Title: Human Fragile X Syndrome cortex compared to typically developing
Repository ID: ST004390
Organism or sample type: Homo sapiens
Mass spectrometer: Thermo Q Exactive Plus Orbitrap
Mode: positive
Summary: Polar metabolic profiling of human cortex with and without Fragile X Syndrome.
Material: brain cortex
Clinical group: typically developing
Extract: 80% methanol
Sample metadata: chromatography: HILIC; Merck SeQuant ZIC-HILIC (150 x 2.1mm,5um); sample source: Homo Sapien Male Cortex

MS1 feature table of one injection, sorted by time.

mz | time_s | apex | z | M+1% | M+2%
712.153 | 657 | 5.0e4 | - | - | -
188.116 | 659 | 1.4e5 | - | - | -
205.086 | 659 | 8.7e4 | - | - | -
710.364 | 659 | 6.4e4 | - | - | -
271.053 | 660 | 1.4e5 | - | - | -
245.077 | 660 | 1.1e5 | - | - | -
219.170 | 660 | 8.8e4 | - | - | -
827.016 | 660 | 8.2e4 | - | - | -
249.072 | 662 | 3.9e5 | - | - | -
298.187 | 662 | 2.1e5 | - | - | -
826.849 | 662 | 5.9e4 | - | - | -
840.496 | 663 | 8.9e4 | - | - | -
136.084 | 663 | 4.9e4 | - | - | -
256.263 | 663 | 4.2e4 | - | - | -
444.031 | 664 | 4.5e5 | 1 | 12 | -
120.102 | 664 | 9.1e4 | - | - | -
286.238 | 664 | 4.9e4 | - | - | -
175.131 | 664 | 3.7e4 | - | - | -
840.448 | 666 | 1.1e5 | - | - | -
466.014 | 666 | 8.7e4 | - | - | -
103.087 | 666 | 7.7e4 | - | - | -
872.906 | 666 | 6.2e4 | - | - | -
212.105 | 666 | 5.6e4 | - | - | -
118.091 | 666 | 4.7e4 | - | - | -
988.760 | 667 | 3.0e5 | - | - | -
80.050 | 667 | 1.4e5 | - | - | -
124.087 | 667 | 8.4e4 | - | - | -
114.128 | 667 | 6.5e4 | - | - | -
156.102 | 667 | 5.6e4 | - | - | -
120.066 | 667 | 4.7e4 | - | - | -
187.096 | 667 | 4.0e4 | - | - | -
933.719 | 669 | 4.9e5 | - | - | -
988.407 | 669 | 1.8e5 | - | - | -
932.941 | 669 | 1.0e5 | - | - | -
152.057 | 669 | 9.2e4 | - | - | -
989.114 | 669 | 9.1e4 | - | - | -
933.109 | 669 | 7.5e4 | - | - | -
146.081 | 669 | 5.0e4 | - | - | -
130.123 | 669 | 4.6e4 | - | - | -
884.629 | 670 | 2.9e5 | - | - | -
